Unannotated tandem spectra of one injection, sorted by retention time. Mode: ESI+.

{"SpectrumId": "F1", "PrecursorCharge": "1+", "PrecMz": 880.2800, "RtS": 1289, "Mz": [237.0799, 238.0804, 239.0764, 311.0988, 163.0609, 223.0644], "intensity": [100, 25, 21, 6, 5, 4]}

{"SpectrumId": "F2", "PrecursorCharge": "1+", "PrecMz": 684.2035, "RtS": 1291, "Mz": [341.0186, 359.0294, 355.0707, 221.0849, 429.0898, 149.0452, 225.0435, 285.0104, 281.0518, 400.9854, 239.0956, 299.0624, 147.0660, 207.0327, 266.9997, 475.0046, 223.0642, 418.9963], "intensity": [100, 70, 67, 45, 39, 28, 28, 18, 17, 16, 12, 12, 9, 8, 8, 7, 6, 4]}

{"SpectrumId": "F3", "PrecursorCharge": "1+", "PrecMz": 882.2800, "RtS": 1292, "Mz": [237.0799, 239.0765, 238.0807, 240.0774, 313.0962, 311.0983, 163.0610, 223.0637, 241.0715], "intensity": [100, 55, 44, 11, 5, 4, 4, 4, 3]}

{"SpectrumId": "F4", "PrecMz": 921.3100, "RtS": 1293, "Mz": [860.7191, 862.8041, 621.4429, 836.6512, 861.6567, 904.8227, 903.6837, 835.4713, 763.6443, 309.1748, 875.6461, 492.5543, 902.7789, 311.2397, 613.4265, 575.3080, 771.5958, 823.5217], "intensity": [100, 92, 82, 65, 61, 54, 43, 35, 29, 24, 23, 22, 21, 20, 20, 19, 19, 19]}

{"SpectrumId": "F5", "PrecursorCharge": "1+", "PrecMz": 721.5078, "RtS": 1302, "Mz": [184.0738, 510.2516, 688.9540, 470.0650, 453.2953, 267.2896], "intensity": [100, 9, 9, 8, 8, 8]}

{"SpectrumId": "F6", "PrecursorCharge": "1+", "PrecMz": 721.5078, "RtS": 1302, "Mz": [703.6027, 184.1239, 663.4752, 661.4605, 677.2181, 702.7116, 645.5330, 685.6152, 636.3979, 689.4625, 623.3889, 665.9200, 591.3308, 704.5059, 684.8429, 646.7601, 675.6676, 547.3087], "intensity": [100, 89, 84, 69, 45, 43, 37, 36, 31, 31, 30, 26, 26, 25, 21, 21, 21, 21]}

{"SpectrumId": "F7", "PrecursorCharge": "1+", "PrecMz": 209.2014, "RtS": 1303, "Mz": [209.2031, 182.1904, 191.0376, 152.1725, 149.0229, 192.1664, 139.1315, 167.1562, 100.0989, 153.1714, 166.1811, 163.1900, 110.1395, 113.1217, 167.9217, 173.2023, 177.1846, 125.1234], "intensity": [100, 35, 33, 32, 22, 18, 16, 13, 11, 7, 5, 4, 2, 2, 2, 2, 1, 1]}

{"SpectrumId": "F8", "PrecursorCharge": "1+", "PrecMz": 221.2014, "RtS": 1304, "Mz": [203.1090, 161.1887, 163.1552, 162.0703, 175.2048, 204.1961, 165.1894, 179.1610, 193.0951, 177.2158, 123.1537, 178.1713, 119.1260], "intensity": [100, 35, 29, 25, 23, 21, 21, 16, 15, 11, 10, 8, 7]}

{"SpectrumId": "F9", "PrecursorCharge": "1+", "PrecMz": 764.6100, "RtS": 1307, "Mz": [184.0738, 185.0774, 186.0780], "intensity": [100, 24, 9]}

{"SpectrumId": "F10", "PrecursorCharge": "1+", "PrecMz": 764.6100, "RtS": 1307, "Mz": [184.0149, 185.0477, 186.0398], "intensity": [100, 27, 9]}

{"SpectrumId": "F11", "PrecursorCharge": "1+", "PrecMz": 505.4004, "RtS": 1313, "Mz": [447.2869, 446.2784, 163.0154, 195.8367, 488.3393, 176.2294, 472.0173, 310.9143, 406.1544, 163.1507, 196.8542, 210.8046, 137.0368], "intensity": [100, 70, 45, 31, 31, 27, 27, 27, 26, 25, 25, 24, 23]}

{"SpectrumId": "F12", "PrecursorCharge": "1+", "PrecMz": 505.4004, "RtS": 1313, "Mz": [496.9911, 447.2833, 487.3998, 488.2967, 446.2352, 445.2962, 474.8405, 431.1866, 417.2053, 407.2671, 475.8797, 473.5087, 469.3079, 428.3199, 299.1411, 405.1952, 412.3076, 391.2722], "intensity": [100, 83, 50, 35, 25, 19, 16, 10, 9, 9, 8, 6, 6, 6, 6, 5, 5, 5]}

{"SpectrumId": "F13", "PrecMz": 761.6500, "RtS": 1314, "Mz": [184.0207, 185.0229, 742.6964, 743.6704, 186.0029], "intensity": [100, 19, 13, 9, 5]}

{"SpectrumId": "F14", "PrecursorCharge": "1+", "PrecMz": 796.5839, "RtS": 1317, "Mz": [796.5742, 655.5667, 184.0736, 341.3047, 203.1799, 358.3096, 95.0851, 119.0854, 133.1019, 109.1015, 389.3042, 91.0542, 105.0699, 267.2679], "intensity": [100, 34, 23, 2, 2, 2, 1, 1, 1, 1, 1, 1, 1, 1]}

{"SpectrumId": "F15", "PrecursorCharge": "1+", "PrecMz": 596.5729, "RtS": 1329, "Mz": [163.1128, 568.9139, 151.1337, 363.1244, 120.9820, 312.3533, 107.0187, 300.2049, 447.6579], "intensity": [100, 94, 91, 84, 79, 79, 77, 76, 72]}

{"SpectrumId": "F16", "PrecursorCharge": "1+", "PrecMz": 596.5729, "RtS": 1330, "Mz": [579.3484, 578.1838, 523.3224, 537.2962, 536.4167, 467.3377, 538.3813, 511.1814, 512.0686, 384.3828, 355.4284, 508.2994, 533.3863, 561.3262, 539.3397, 411.4792, 590.5361, 515.1968], "intensity": [100, 42, 27, 24, 22, 21, 20, 15, 10, 9, 9, 8, 8, 8, 7, 7, 6, 6]}

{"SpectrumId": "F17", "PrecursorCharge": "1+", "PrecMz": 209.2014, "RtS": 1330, "Mz": [191.0982, 152.1545, 149.0617, 139.1346, 192.1822, 167.1160, 153.1753, 151.1630, 173.1412, 168.0258, 110.1101], "intensity": [100, 51, 50, 32, 29, 26, 18, 6, 3, 3, 3]}

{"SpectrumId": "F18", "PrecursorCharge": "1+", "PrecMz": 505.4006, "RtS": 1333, "Mz": [505.4082, 496.8879, 487.3747, 488.2664, 445.2243, 497.4895, 447.1436, 421.2691, 461.3362, 343.2476, 443.0993, 347.6892, 415.0277, 387.3025, 446.2728, 417.7198, 345.3457, 448.1181], "intensity": [100, 41, 28, 17, 14, 9, 9, 8, 7, 5, 4, 3, 3, 3, 3, 3, 3, 3]}

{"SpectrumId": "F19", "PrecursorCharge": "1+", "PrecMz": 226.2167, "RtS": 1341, "Mz": [226.2147, 100.1198, 166.0959, 167.1626, 141.1452, 208.1875, 123.1087, 209.2215, 140.1784, 169.1605, 184.1539, 127.1434, 165.1752], "intensity": [100, 33, 24, 23, 18, 7, 5, 4, 3, 3, 2, 1, 1]}

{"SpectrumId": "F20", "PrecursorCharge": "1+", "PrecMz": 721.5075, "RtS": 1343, "Mz": [184.0736, 475.2065, 262.8176, 620.0306, 515.3149, 233.2702, 359.0248, 476.2440, 263.1116, 127.0844, 128.9518], "intensity": [100, 38, 38, 38, 34, 34, 34, 32, 31, 31, 27]}

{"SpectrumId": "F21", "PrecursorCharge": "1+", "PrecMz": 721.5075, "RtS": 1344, "Mz": [703.3082, 661.4468, 663.4125, 685.5222, 591.0980, 636.3643, 704.5474, 686.5760, 660.7560, 574.7742, 647.3656, 417.1482, 658.6397, 662.3550, 571.1620, 637.0655, 184.0401, 373.2527], "intensity": [100, 61, 49, 22, 21, 21, 20, 19, 16, 15, 14, 14, 14, 13, 12, 12, 12, 12]}

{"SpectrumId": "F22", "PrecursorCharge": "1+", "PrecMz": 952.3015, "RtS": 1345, "Mz": [903.3773, 902.7441, 237.1056, 681.2475, 607.2093], "intensity": [100, 25, 15, 6, 3]}

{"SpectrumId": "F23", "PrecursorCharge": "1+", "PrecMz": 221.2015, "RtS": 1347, "Mz": [203.1885, 175.1738, 204.1703, 179.1479, 162.0521, 165.1498, 161.0651, 125.0972, 193.1869, 164.1785, 111.0944, 177.1312, 150.0907, 149.1046], "intensity": [100, 31, 29, 18, 16, 15, 14, 10, 10, 9, 7, 6, 5, 5]}

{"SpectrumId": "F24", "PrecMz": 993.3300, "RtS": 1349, "Mz": [935.7861, 975.8292, 933.8130, 935.0932, 976.9460, 974.6509, 827.6890, 907.7936, 795.8436, 851.6289, 932.8249, 635.5854, 849.6478, 908.5330, 957.0624, 819.4524, 599.2577, 594.3934], "intensity": [100, 97, 27, 21, 19, 17, 13, 13, 12, 12, 11, 11, 10, 9, 9, 9, 8, 8]}

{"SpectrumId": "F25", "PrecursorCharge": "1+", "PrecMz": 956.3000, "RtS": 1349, "Mz": [237.0799, 239.0764, 238.0803, 240.0777, 163.0611, 311.0979, 223.0644, 313.0954, 207.0691], "intensity": [100, 48, 42, 8, 5, 5, 5, 4, 3]}

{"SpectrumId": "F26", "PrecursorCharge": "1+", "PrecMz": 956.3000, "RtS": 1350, "Mz": [907.2718, 906.2433, 237.0879, 239.0609, 238.0526], "intensity": [100, 16, 6, 3, 3]}

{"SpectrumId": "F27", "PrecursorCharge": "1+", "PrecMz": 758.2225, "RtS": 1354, "Mz": [281.0518, 341.0186, 299.0622, 149.0452, 415.0376, 221.0849, 359.0294, 355.0706, 225.0433, 147.0660, 429.0896, 344.9771, 239.0956, 326.9665, 285.0103, 207.0326, 167.0558, 475.0044], "intensity": [100, 72, 67, 59, 55, 49, 49, 45, 26, 16, 16, 14, 14, 11, 11, 8, 7, 7]}

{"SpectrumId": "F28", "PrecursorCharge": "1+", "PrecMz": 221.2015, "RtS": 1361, "Mz": [203.2334, 204.1664, 161.1512, 175.1625, 165.1538, 162.0593, 193.1378, 125.1297, 163.0913, 179.1973], "intensity": [100, 29, 23, 17, 15, 13, 10, 9, 8, 6]}

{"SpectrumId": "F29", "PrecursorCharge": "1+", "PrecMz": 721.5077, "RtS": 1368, "Mz": [703.3766, 661.4155, 663.4235, 685.2394, 704.4955, 636.3825, 605.3351, 617.3295, 591.2092, 713.0131, 647.5992, 662.5789, 691.0857, 589.4443, 637.2266, 575.3445, 565.4630, 371.2834], "intensity": [100, 50, 26, 21, 20, 14, 13, 12, 12, 11, 11, 11, 11, 11, 10, 10, 10, 8]}

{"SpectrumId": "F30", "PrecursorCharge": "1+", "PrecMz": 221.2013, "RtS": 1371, "Mz": [221.2023, 203.1363, 204.1705, 161.1739, 162.0064, 179.1537, 175.1923, 165.1880, 123.0542, 125.1346, 124.1192], "intensity": [100, 11, 5, 3, 2, 2, 2, 1, 1, 1, 1]}

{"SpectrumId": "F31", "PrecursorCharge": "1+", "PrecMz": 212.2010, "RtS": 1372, "Mz": [152.1597, 153.2017, 194.1765, 58.0548, 127.1019, 142.1845, 169.1996, 179.1579, 151.1564, 176.1677, 140.1603, 112.1449], "intensity": [100, 64, 40, 15, 11, 11, 9, 8, 7, 6, 4, 4]}

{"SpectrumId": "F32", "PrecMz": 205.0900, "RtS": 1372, "Mz": [205.0864, 159.1168, 163.1114, 147.0026, 187.1116, 177.0916, 163.0753, 149.1326, 145.1008, 95.1103, 163.9687, 97.0552, 135.1173, 145.0194], "intensity": [100, 15, 15, 10, 10, 9, 9, 7, 6, 6, 5, 5, 5, 4]}

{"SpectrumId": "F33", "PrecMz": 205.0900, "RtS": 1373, "Mz": [149.0746, 187.1540, 164.0744, 161.1910, 177.2147, 163.1987, 145.1232, 121.1263, 108.0230, 147.0931, 162.0285, 187.9056], "intensity": [100, 42, 30, 13, 11, 11, 6, 6, 6, 4, 4, 4]}

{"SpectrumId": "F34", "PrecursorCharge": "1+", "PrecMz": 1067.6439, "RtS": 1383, "Mz": [899.4573, 955.5198, 843.3953, 787.3331, 1011.5829], "intensity": [100, 92, 88, 21, 15]}

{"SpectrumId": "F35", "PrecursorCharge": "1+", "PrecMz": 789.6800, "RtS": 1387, "Mz": [184.0623, 185.0663, 771.7980, 186.0615, 733.4529], "intensity": [100, 28, 25, 10, 3]}

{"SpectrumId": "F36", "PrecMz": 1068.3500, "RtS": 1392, "Mz": [1012.8101, 787.6964, 956.6932, 1011.7900, 759.8180, 784.7498, 1060.3867, 1032.5934, 1008.1400], "intensity": [100, 34, 18, 7, 7, 6, 5, 4, 4]}

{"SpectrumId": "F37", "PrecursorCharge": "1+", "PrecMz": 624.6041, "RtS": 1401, "Mz": [607.3547, 606.4202, 566.5453, 616.4312, 568.4818, 564.3837, 565.4247, 567.3167, 493.2353, 548.5000, 524.8358, 474.9672, 594.4081, 485.3577, 304.2967, 540.3103, 578.3832, 368.3438], "intensity": [100, 91, 49, 44, 39, 36, 25, 20, 20, 19, 17, 17, 16, 16, 15, 14, 13, 12]}

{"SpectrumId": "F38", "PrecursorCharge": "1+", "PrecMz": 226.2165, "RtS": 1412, "Mz": [226.2133, 86.1192, 167.1662, 166.1233, 141.1117, 168.1929, 208.1709, 123.0991, 209.2206, 184.1567, 155.1863, 126.1025, 185.1077], "intensity": [100, 30, 26, 25, 19, 9, 8, 5, 4, 3, 2, 1, 1]}

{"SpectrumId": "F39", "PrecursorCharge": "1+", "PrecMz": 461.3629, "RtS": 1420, "Mz": [289.1233, 141.0912, 303.1634, 155.1655, 85.1110, 307.2128, 321.1680, 443.3629, 149.0124, 302.3516, 401.2379, 403.2413, 255.1562, 452.9192, 444.3839], "intensity": [100, 83, 77, 59, 38, 37, 27, 16, 8, 7, 7, 6, 4, 3, 3]}

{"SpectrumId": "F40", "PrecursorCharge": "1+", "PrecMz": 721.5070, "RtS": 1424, "Mz": [195.0981, 387.1355, 641.9091, 487.8440, 277.8934, 118.1213, 277.3112, 327.0100, 110.9083, 102.0548], "intensity": [100, 98, 78, 76, 74, 74, 68, 64, 62, 62]}

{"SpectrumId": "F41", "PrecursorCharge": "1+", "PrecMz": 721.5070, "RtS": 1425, "Mz": [703.6109, 663.5201, 704.5809, 661.6326, 591.5281, 685.3699, 702.5756, 677.4300, 595.4651, 637.2719, 645.5117, 515.1620, 660.8032, 631.5015, 647.2158, 469.4308, 572.2919, 589.5040], "intensity": [100, 59, 44, 36, 29, 26, 21, 20, 14, 13, 13, 13, 12, 12, 12, 11, 10, 10]}

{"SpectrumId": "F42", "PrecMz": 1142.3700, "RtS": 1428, "Mz": [1082.5403, 947.6833, 1125.1962, 1056.8080, 954.4380, 1107.0433, 1057.9010, 1079.2057, 836.1064, 797.7766, 1084.3987, 857.7849, 465.6717, 1125.8137, 1093.0231, 1010.1181, 1067.6302, 1124.2267], "intensity": [100, 57, 56, 50, 46, 46, 39, 33, 32, 31, 30, 30, 29, 28, 26, 22, 19, 17]}

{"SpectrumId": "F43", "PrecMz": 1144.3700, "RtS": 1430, "Mz": [1120.4314, 981.8017, 1126.3000, 1081.8627, 1087.7886, 1083.9105, 792.6523, 1093.8424, 1100.8420, 1082.4653, 860.6125, 859.7805, 1108.4318, 646.6272, 1085.3123, 494.2084, 429.3687, 1057.0563], "intensity": [100, 43, 32, 32, 30, 30, 30, 28, 27, 27, 24, 23, 23, 22, 21, 19, 18, 18]}

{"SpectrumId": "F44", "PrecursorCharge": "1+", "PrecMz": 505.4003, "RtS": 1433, "Mz": [497.0856, 487.3342, 488.3896, 445.1700, 447.2423, 417.1236, 253.1031, 443.4531, 281.3236, 428.5031, 446.1009, 421.1600, 463.2300, 392.4811, 423.1695, 399.2466, 357.1912, 223.1712], "intensity": [100, 67, 47, 43, 33, 16, 11, 11, 10, 10, 8, 7, 6, 6, 6, 6, 6, 5]}

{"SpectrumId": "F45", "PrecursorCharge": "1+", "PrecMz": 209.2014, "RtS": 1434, "Mz": [182.1342, 191.0631, 149.1183, 192.2436, 152.1053, 167.1811, 124.1622, 153.1782, 151.1921, 113.1037, 163.1584, 173.1757, 135.1414, 168.1043], "intensity": [100, 84, 56, 47, 46, 43, 22, 18, 7, 5, 4, 4, 3, 3]}

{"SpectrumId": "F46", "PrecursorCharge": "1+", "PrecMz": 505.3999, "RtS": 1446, "Mz": [505.4054, 497.0808, 487.4817, 407.2700, 445.3116, 488.3894, 447.2361, 385.3703, 408.4125, 469.3415, 417.3099, 253.0973, 446.3948, 431.4636, 486.7549, 265.1197, 463.2820, 427.3669], "intensity": [100, 34, 33, 30, 13, 13, 6, 6, 6, 5, 5, 5, 4, 4, 4, 3, 3, 3]}

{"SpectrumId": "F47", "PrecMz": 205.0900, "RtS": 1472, "Mz": [149.0960, 164.0374, 187.1085, 188.1340, 177.1281, 145.1058, 149.8524, 144.1165, 147.0985, 159.1541, 99.1047, 121.1357], "intensity": [100, 35, 26, 18, 12, 7, 6, 5, 5, 5, 4, 4]}

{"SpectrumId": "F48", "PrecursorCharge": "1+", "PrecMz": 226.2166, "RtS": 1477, "Mz": [226.2148, 166.1425, 86.1144, 167.1638, 141.1360, 168.1490, 150.0840, 208.0963, 184.1278, 169.1183, 140.1770, 126.1315, 194.2112, 185.0013], "intensity": [100, 32, 31, 26, 20, 10, 7, 6, 3, 3, 3, 2, 1, 1]}

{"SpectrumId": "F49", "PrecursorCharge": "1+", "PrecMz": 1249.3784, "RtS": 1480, "Mz": [237.0797, 238.0808, 239.0757, 223.0646, 207.0682, 480.0927, 156.1528, 851.3629, 861.0664, 368.8338, 202.1235, 1074.9240, 527.1602, 143.1565, 108.0536], "intensity": [100, 16, 12, 9, 7, 6, 5, 5, 5, 5, 5, 4, 4, 4, 4]}

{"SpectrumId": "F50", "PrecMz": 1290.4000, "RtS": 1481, "Mz": [1157.1560, 1232.6005, 1132.0077, 1122.2623, 725.6048, 1243.9689, 1271.9796, 1258.2758, 1224.0641, 962.1829, 365.3876, 644.5093, 1066.6655, 632.8431, 1168.8831, 1190.0452, 1204.9713, 1249.5404], "intensity": [100, 95, 89, 64, 63, 63, 51, 40, 32, 32, 31, 31, 31, 30, 27, 27, 27, 25]}

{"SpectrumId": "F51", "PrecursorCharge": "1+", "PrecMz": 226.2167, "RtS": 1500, "Mz": [166.1125, 100.0980, 86.1118, 141.1188, 150.1557, 209.2078, 169.1925, 184.2290, 165.0330, 140.1097], "intensity": [100, 94, 85, 38, 26, 14, 12, 11, 6, 6]}

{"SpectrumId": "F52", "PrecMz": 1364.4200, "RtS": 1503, "Mz": [1358.7278, 1347.1921, 1279.3318, 1346.1445, 1302.3824, 1224.7039, 1268.0458, 1301.3209, 1030.1111, 1236.5109, 1280.1963, 681.9272, 1315.9708, 1219.4525, 1291.2998, 1127.0479, 1304.2065, 1160.2966], "intensity": [100, 73, 65, 53, 47, 45, 37, 29, 28, 27, 26, 25, 22, 21, 21, 20, 20, 17]}

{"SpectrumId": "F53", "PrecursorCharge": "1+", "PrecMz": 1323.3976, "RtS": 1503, "Mz": [237.0799, 238.0804, 223.0645, 239.0767, 207.0697, 311.0998, 163.0598, 754.2644, 784.7317, 751.5956, 687.9099, 446.0451, 266.1371, 109.8846], "intensity": [100, 23, 15, 9, 7, 5, 4, 4, 3, 3, 3, 3, 3, 3]}

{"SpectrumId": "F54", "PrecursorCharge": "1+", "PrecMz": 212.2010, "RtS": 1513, "Mz": [86.1116, 100.1159, 141.1228, 152.1541, 153.1246, 194.1133, 123.0601, 195.2252, 155.2048, 169.1683, 136.1317], "intensity": [100, 49, 41, 37, 23, 15, 10, 7, 6, 3, 3]}

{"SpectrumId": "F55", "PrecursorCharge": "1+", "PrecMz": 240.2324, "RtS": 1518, "Mz": [100.1012, 181.1785, 180.1539, 141.1849, 222.1740, 164.2043, 223.1426, 198.1650, 123.0867, 155.1058, 194.1794, 179.2306, 168.2112, 169.1951, 166.1389, 72.0701], "intensity": [100, 72, 38, 28, 20, 19, 18, 11, 9, 7, 7, 7, 5, 4, 4, 4]}

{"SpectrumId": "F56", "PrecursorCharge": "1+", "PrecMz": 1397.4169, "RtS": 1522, "Mz": [237.0796, 223.0647, 238.0814, 274.1765, 913.1621, 1389.8434, 805.3925, 1195.5209, 345.2311, 1388.7434, 973.1215, 377.2057, 580.2430, 411.8862, 939.2146, 261.9187, 360.4353, 887.7578], "intensity": [100, 17, 11, 6, 6, 6, 5, 5, 5, 5, 5, 5, 5, 5, 5, 5, 5, 5]}

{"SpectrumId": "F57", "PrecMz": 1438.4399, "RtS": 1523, "Mz": [1353.2754, 1380.4152, 1420.3262, 1421.3558, 687.3107, 1373.0188, 1075.2719, 1321.9308, 852.2385, 1403.0193, 1406.1122, 1202.9266, 1072.0233, 1411.0941, 1206.1848, 1350.2805, 1419.1240, 897.7642], "intensity": [100, 93, 76, 73, 54, 41, 39, 38, 37, 29, 29, 29, 28, 25, 25, 24, 22, 21]}

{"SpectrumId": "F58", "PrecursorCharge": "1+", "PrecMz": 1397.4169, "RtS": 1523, "Mz": [237.0799, 238.0801, 223.0638, 657.0775, 311.0981, 291.2076, 512.4191, 163.0603, 869.2816, 360.1449, 1067.2789, 186.8123, 151.8752, 92.1044, 345.2553], "intensity": [100, 17, 14, 6, 5, 5, 5, 4, 4, 4, 4, 4, 4, 4, 3]}

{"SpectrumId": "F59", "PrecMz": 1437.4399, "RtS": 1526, "Mz": [1419.1584, 1377.7546, 1419.9530, 1352.2920, 1288.0461, 1195.9160, 1055.3583, 1379.0121, 1376.9358, 1346.9596, 1387.6987, 1382.9506, 1102.8765, 590.7498, 1428.0679, 1202.6866, 1336.1444, 1135.0291], "intensity": [100, 63, 50, 47, 45, 43, 41, 37, 33, 32, 29, 28, 25, 24, 23, 22, 21, 20]}

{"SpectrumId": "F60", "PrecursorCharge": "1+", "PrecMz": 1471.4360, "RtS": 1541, "Mz": [1423.4872, 1422.7292, 1421.8295, 1201.5022, 1200.5331], "intensity": [100, 57, 15, 7, 4]}

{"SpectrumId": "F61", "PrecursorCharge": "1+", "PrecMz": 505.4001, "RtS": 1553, "Mz": [505.3930, 496.7873, 487.3184, 447.2837, 445.0993, 488.3176, 497.4480, 252.8381, 375.1474, 470.2254, 420.1864, 459.7069, 417.2805, 281.1611, 421.0036, 463.3350, 448.3466, 461.2077], "intensity": [100, 33, 31, 16, 16, 16, 13, 9, 7, 6, 4, 4, 4, 4, 4, 3, 3, 3]}

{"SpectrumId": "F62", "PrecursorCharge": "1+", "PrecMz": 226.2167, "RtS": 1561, "Mz": [226.2132, 166.1479, 86.1208, 167.1994, 141.0927, 168.1425, 150.1960, 208.1994, 209.1958, 184.2278, 127.0835, 164.9958, 180.1651, 126.1686, 155.2039, 193.8519], "intensity": [100, 38, 31, 27, 21, 11, 9, 6, 6, 4, 2, 2, 2, 1, 1, 1]}

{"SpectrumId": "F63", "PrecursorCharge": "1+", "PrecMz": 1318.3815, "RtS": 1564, "Mz": [1301.5817, 1289.1143, 1283.1691, 1281.2578, 1234.5317, 1309.6179, 1265.2472, 1236.9530, 1121.2449, 1259.3210, 1093.1525, 952.1008, 1112.4658, 1041.9100, 1035.4598, 1279.1602, 932.4473, 1197.6168], "intensity": [100, 43, 41, 23, 20, 19, 17, 17, 17, 16, 12, 10, 10, 10, 9, 9, 9, 9]}

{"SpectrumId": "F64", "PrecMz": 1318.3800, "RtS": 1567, "Mz": [1300.1693, 1301.0109, 1308.9763, 1260.4001, 1273.1292, 1168.7897, 1254.1414, 1282.3331, 1255.8979, 1225.3475, 1281.1741, 1160.0305, 1167.8947, 1283.2191, 1189.8916, 1124.1390, 1233.7380, 1255.0677], "intensity": [100, 67, 60, 46, 41, 40, 36, 32, 28, 25, 24, 23, 22, 21, 19, 19, 18, 17]}

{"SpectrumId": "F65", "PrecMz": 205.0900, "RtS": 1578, "Mz": [149.1289, 187.1397, 163.9982, 147.0124, 145.1185, 163.1530, 188.1100, 135.1727, 160.1485, 159.1551, 161.1158, 177.1937, 199.0370], "intensity": [100, 34, 27, 18, 12, 9, 8, 7, 5, 5, 5, 4, 4]}

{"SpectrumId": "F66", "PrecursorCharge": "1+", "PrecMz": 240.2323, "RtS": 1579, "Mz": [100.1345, 180.1607, 141.1200, 223.1559, 154.2006, 123.1405, 222.1771, 182.2274, 198.2145, 155.1786, 169.2016, 194.2159, 179.1790, 140.1228], "intensity": [100, 34, 26, 22, 19, 17, 16, 16, 11, 9, 6, 6, 3, 3]}

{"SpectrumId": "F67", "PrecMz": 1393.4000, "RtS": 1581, "Mz": [1375.9491, 1374.8413, 1328.3735, 1333.8184, 1316.4044, 1161.2422, 1262.0658, 1332.8215, 1371.0582, 1320.2631, 1361.3905, 1067.2219, 1157.9266, 1260.8441, 1350.1459, 1345.0653, 1160.4852, 1035.6241], "intensity": [100, 75, 68, 50, 44, 32, 30, 29, 28, 27, 27, 26, 22, 21, 20, 20, 19, 18]}

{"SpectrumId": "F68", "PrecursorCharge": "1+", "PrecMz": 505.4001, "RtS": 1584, "Mz": [505.3960, 487.3642, 497.0465, 488.3669, 253.0074, 445.1920, 447.2890, 421.0955, 347.3228, 281.1239, 469.4684, 461.3337, 267.0455, 356.1607, 369.4516, 417.1246, 431.2820, 283.0627], "intensity": [100, 29, 23, 22, 16, 11, 9, 8, 4, 4, 4, 4, 4, 4, 3, 3, 3, 3]}

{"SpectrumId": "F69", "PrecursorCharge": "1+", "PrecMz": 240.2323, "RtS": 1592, "Mz": [100.0928, 181.1818, 180.1478, 141.1617, 182.2114, 223.1614, 222.1819, 123.1496, 194.1156, 168.1585, 198.1169, 183.1831, 169.1752, 152.1867], "intensity": [100, 75, 45, 29, 19, 15, 15, 12, 7, 6, 6, 5, 5, 3]}

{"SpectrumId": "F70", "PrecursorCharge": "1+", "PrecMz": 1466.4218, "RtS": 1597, "Mz": [1449.1957, 1382.1198, 1432.3051, 1287.3170, 1083.1808, 1450.2351, 1423.2410, 1415.8500, 1407.4637, 1417.3091, 1195.1265, 1414.7950, 827.7184, 1131.4116, 1453.6324, 1241.6918, 1399.1985, 1408.3220], "intensity": [100, 78, 77, 69, 63, 63, 63, 62, 58, 58, 53, 51, 48, 43, 39, 36, 36, 33]}

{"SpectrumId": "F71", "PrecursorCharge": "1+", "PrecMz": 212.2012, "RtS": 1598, "Mz": [86.0803, 72.0940, 100.0847, 141.1106, 152.0869, 153.1915, 154.1968, 194.1879, 123.1143, 127.1717, 155.1949, 193.0607, 58.0903], "intensity": [100, 47, 47, 39, 27, 21, 13, 9, 9, 5, 4, 4, 3]}

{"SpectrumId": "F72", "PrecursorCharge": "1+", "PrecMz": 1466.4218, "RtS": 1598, "Mz": [1448.3083, 1334.1554, 1166.7877, 1330.7482, 1127.0272, 1449.3372, 1423.2825, 1419.0249, 1252.1263, 965.6028, 1394.2501, 1406.3336, 1447.3002, 1392.5909, 1118.9878, 1381.5145, 711.7610, 1133.2854], "intensity": [100, 34, 29, 27, 27, 26, 26, 25, 24, 21, 20, 20, 20, 18, 17, 17, 17, 15]}

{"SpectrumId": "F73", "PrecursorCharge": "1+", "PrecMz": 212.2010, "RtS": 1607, "Mz": [212.2036, 141.1530, 100.1367, 152.1324, 153.1658, 123.1275, 154.1465, 194.0993, 155.2034, 108.0993, 169.1631, 57.9700, 127.1619, 124.1592, 138.1810, 141.9905], "intensity": [100, 42, 42, 21, 19, 12, 12, 10, 6, 5, 4, 4, 4, 2, 2, 1]}

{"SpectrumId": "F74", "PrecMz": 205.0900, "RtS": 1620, "Mz": [149.0986, 187.1994, 145.1469, 177.2168, 164.0610, 147.1706, 188.0370, 105.1285, 188.9111], "intensity": [100, 41, 11, 10, 9, 9, 6, 3, 3]}

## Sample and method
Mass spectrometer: LTQ Velos ETD
Method: LC-MS/MS lipidomics, positive mode
Run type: pooled QC
Project: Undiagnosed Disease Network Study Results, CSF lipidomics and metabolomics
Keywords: metabolomics, lipidomics, rare disease, cerebrospinal fluid, undiagnosed diseases
Repository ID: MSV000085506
